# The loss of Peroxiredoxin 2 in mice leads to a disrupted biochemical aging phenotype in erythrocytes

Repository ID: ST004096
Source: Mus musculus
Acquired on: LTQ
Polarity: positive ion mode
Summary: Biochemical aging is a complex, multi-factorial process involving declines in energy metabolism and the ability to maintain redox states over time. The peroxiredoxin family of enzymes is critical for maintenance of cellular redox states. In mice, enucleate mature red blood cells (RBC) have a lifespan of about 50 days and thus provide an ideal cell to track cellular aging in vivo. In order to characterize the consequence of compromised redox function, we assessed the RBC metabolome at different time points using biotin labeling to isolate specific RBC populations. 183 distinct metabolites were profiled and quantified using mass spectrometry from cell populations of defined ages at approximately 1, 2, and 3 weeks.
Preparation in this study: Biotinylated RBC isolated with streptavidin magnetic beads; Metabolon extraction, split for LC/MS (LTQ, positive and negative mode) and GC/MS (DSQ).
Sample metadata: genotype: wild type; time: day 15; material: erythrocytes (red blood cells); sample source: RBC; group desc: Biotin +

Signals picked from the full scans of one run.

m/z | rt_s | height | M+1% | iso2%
141.2 | 317 | 1.3e4 | - | -
329.2 | 317 | 8.8e4 | - | -
747.5 | 317 | 6.5e4 | - | -
352.2 | 317 | 5.9e4 | - | -
875.6 | 317 | 3.2e4 | - | -
228.3 | 317 | 2.9e4 | - | -
745.6 | 317 | 2.8e4 | - | -
869.2 | 317 | 2.7e4 | - | -
159.2 | 317 | 2.4e4 | - | -
685.3 | 317 | 1.8e4 | - | -
436.8 | 318 | 8.8e4 | - | -
295.3 | 318 | 7.6e4 | - | -
446.4 | 318 | 5.7e4 | - | -
227.2 | 318 | 5.3e4 | - | -
294.2 | 318 | 4.8e4 | - | -
578.5 | 318 | 3.2e4 | - | -
689.2 | 318 | 2.5e4 | - | -
550.6 | 318 | 2.3e4 | - | -
713.5 | 318 | 7.1e4 | - | -
296.0 | 318 | 4.9e4 | - | -
408.2 | 318 | 4.6e4 | - | -
463.8 | 318 | 3.9e4 | - | -
700.5 | 318 | 3.8e4 | - | -
691.1 | 318 | 3.7e4 | - | -
688.5 | 318 | 3.5e4 | - | -
223.2 | 318 | 3.5e4 | - | -
840.2 | 318 | 3.1e4 | - | -
760.4 | 318 | 2.9e4 | - | -
560.2 | 318 | 2.2e4 | - | -
711.3 | 318 | 2.2e4 | - | -
596.4 | 318 | 2.0e4 | - | -
723.9 | 318 | 8.7e4 | - | -
722.2 | 318 | 7.5e4 | - | -
387.2 | 318 | 7.4e4 | - | -
830.3 | 318 | 7.0e4 | - | -
305.2 | 318 | 6.8e4 | - | -
832.1 | 318 | 6.7e4 | - | -
483.1 | 318 | 4.4e4 | - | -
727.2 | 318 | 4.0e4 | - | -
807.7 | 318 | 3.9e4 | - | -
717.4 | 318 | 3.0e4 | - | -
873.9 | 318 | 2.9e4 | - | -
849.7 | 318 | 2.7e4 | - | -
694.5 | 318 | 2.6e4 | - | -
777.3 | 318 | 2.4e4 | - | -
556.6 | 318 | 1.7e4 | - | -
829.3 | 319 | 8.1e4 | - | -
729.7 | 319 | 7.3e4 | - | -
371.6 | 319 | 4.2e4 | - | -
701.4 | 319 | 3.7e4 | - | -
492.2 | 319 | 2.7e4 | - | -
530.4 | 319 | 2.6e4 | - | -
690.6 | 319 | 2.3e4 | - | -
250.2 | 319 | 2.0e4 | - | -
493.2 | 319 | 1.8e4 | - | -
624.2 | 319 | 1.8e4 | - | -
131.2 | 319 | 1.7e4 | - | -
728.3 | 319 | 6.8e4 | - | -
732.4 | 319 | 5.7e4 | - | -
244.1 | 319 | 5.7e4 | - | -
793.4 | 319 | 5.7e4 | - | -
630.6 | 319 | 5.6e4 | - | -
234.1 | 319 | 5.3e4 | - | -
851.8 | 319 | 5.3e4 | - | -
725.7 | 319 | 4.4e4 | - | -
696.7 | 319 | 4.1e4 | - | -
481.3 | 319 | 3.9e4 | - | -
704.8 | 319 | 3.0e4 | - | -
652.5 | 319 | 2.8e4 | - | -
485.2 | 319 | 2.7e4 | - | -
240.2 | 319 | 2.5e4 | - | -
674.9 | 319 | 2.5e4 | - | -
218.2 | 319 | 2.2e4 | - | -
672.6 | 319 | 2.1e4 | - | -
597.2 | 319 | 2.1e4 | - | -
158.2 | 319 | 1.8e4 | - | -
378.2 | 319 | 7.5e4 | - | -
239.2 | 319 | 4.2e4 | - | -
574.2 | 319 | 4.1e4 | - | -
781.0 | 319 | 3.1e4 | - | -
707.6 | 319 | 2.8e4 | - | -
593.3 | 319 | 2.6e4 | - | -
504.4 | 319 | 2.5e4 | - | -
801.6 | 319 | 2.5e4 | - | -
222.2 | 319 | 2.1e4 | - | -
888.4 | 319 | 1.6e4 | - | -
830.7 | 320 | 6.9e4 | - | -
727.5 | 320 | 5.7e4 | - | -
225.2 | 320 | 3.5e4 | - | -
505.6 | 320 | 3.5e4 | - | -
575.6 | 320 | 2.9e4 | - | -
786.2 | 320 | 2.7e4 | - | -
532.3 | 320 | 2.7e4 | - | -
219.2 | 320 | 1.8e4 | - | -
792.4 | 320 | 7.6e4 | - | -
410.8 | 320 | 6.4e4 | - | -
522.9 | 320 | 5.3e4 | - | -
372.3 | 320 | 4.7e4 | - | -
795.9 | 320 | 3.5e4 | - | -
702.3 | 320 | 3.1e4 | - | -
674.2 | 320 | 2.7e4 | - | -
668.8 | 320 | 2.7e4 | - | -
818.6 | 320 | 2.6e4 | - | -
778.3 | 320 | 2.6e4 | - | -
282.2 | 320 | 2.5e4 | - | -
499.4 | 320 | 2.3e4 | - | -
266.2 | 320 | 2.3e4 | - | -
532.0 | 320 | 2.3e4 | - | -
191.2 | 320 | 2.2e4 | - | -
190.2 | 320 | 2.1e4 | - | -
511.4 | 321 | 4.9e4 | - | -
293.2 | 321 | 4.8e4 | - | -
124.1 | 321 | 3.4e4 | - | -
160.4 | 321 | 3.0e4 | - | -
739.7 | 321 | 2.9e4 | - | -
670.3 | 321 | 2.8e4 | 63 | -
759.4 | 321 | 2.7e4 | - | -
544.3 | 321 | 2.5e4 | - | -
506.6 | 321 | 2.3e4 | - | -
791.6 | 321 | 2.1e4 | - | -
153.2 | 321 | 2.0e4 | - | -
662.6 | 321 | 1.7e4 | - | -
506.2 | 321 | 7.5e4 | 50 | -
821.7 | 321 | 5.0e4 | - | -
822.7 | 321 | 4.6e4 | - | -
168.1 | 321 | 4.3e4 | - | -
798.7 | 321 | 3.5e4 | - | -
799.6 | 321 | 3.3e4 | - | -
644.5 | 321 | 3.3e4 | - | -
858.3 | 321 | 2.8e4 | - | -
572.2 | 321 | 2.0e4 | - | -
705.6 | 321 | 2.0e4 | - | -
143.2 | 321 | 1.7e4 | - | -
384.2 | 321 | 7.9e4 | - | -
432.3 | 321 | 6.0e4 | - | -
437.3 | 321 | 5.6e4 | - | -
461.4 | 321 | 5.1e4 | - | -
611.6 | 321 | 4.9e4 | - | -
780.6 | 321 | 3.8e4 | - | -
733.3 | 321 | 3.4e4 | - | -
508.3 | 321 | 3.1e4 | - | -
645.6 | 321 | 3.0e4 | - | -
617.5 | 321 | 2.7e4 | - | -
772.6 | 321 | 2.6e4 | - | -
882.5 | 321 | 2.1e4 | - | -
591.6 | 321 | 2.0e4 | - | -
646.5 | 321 | 2.0e4 | - | -
226.3 | 321 | 2.0e4 | - | -
887.0 | 321 | 1.4e4 | - | -
785.6 | 322 | 8.4e4 | - | -
716.4 | 322 | 5.6e4 | - | -
794.4 | 322 | 5.6e4 | 39 | -
462.2 | 322 | 4.4e4 | - | -
510.4 | 322 | 3.8e4 | - | -
759.8 | 322 | 3.5e4 | - | -
788.7 | 322 | 2.5e4 | - | -
844.7 | 322 | 1.8e4 | - | -
385.4 | 322 | 8.4e4 | - | -
806.8 | 322 | 7.5e4 | 75 | -
379.4 | 322 | 6.7e4 | - | -
343.4 | 322 | 6.6e4 | - | -
393.2 | 322 | 5.8e4 | - | -
825.5 | 322 | 5.6e4 | - | -
319.3 | 322 | 5.5e4 | - | -
434.5 | 322 | 5.3e4 | - | -
821.2 | 322 | 4.6e4 | - | -
820.0 | 322 | 4.4e4 | - | -
840.7 | 322 | 4.1e4 | - | -
607.2 | 322 | 3.3e4 | - | -
818.9 | 322 | 3.1e4 | - | -
452.2 | 322 | 3.1e4 | - | -
738.8 | 322 | 3.1e4 | - | -
501.4 | 322 | 2.9e4 | - | -
500.1 | 322 | 2.9e4 | - | -
268.2 | 322 | 2.8e4 | - | -
614.2 | 322 | 2.8e4 | - | -
448.3 | 322 | 2.5e4 | - | -
638.7 | 322 | 2.4e4 | - | -
881.7 | 322 | 1.9e4 | - | -
458.1 | 323 | 8.4e4 | - | -
271.2 | 323 | 7.1e4 | - | -
476.2 | 323 | 6.4e4 | - | -
388.3 | 323 | 3.5e4 | - | -
743.7 | 323 | 3.2e4 | - | -
708.6 | 323 | 3.1e4 | - | -
770.5 | 323 | 2.9e4 | - | -
672.3 | 323 | 2.8e4 | - | -
728.7 | 323 | 2.2e4 | - | -
846.6 | 323 | 2.2e4 | 64 | -
254.2 | 323 | 2.0e4 | - | -
626.3 | 323 | 1.8e4 | - | -
540.1 | 323 | 1.7e4 | - | -
305.2 | 323 | 8.6e4 | 28 | -
300.2 | 323 | 8.5e4 | - | -
398.2 | 323 | 7.1e4 | - | -
750.4 | 323 | 6.8e4 | - | -
287.1 | 323 | 6.8e4 | - | -
412.8 | 323 | 4.5e4 | - | -
541.3 | 323 | 3.4e4 | - | -
786.5 | 323 | 3.3e4 | - | -
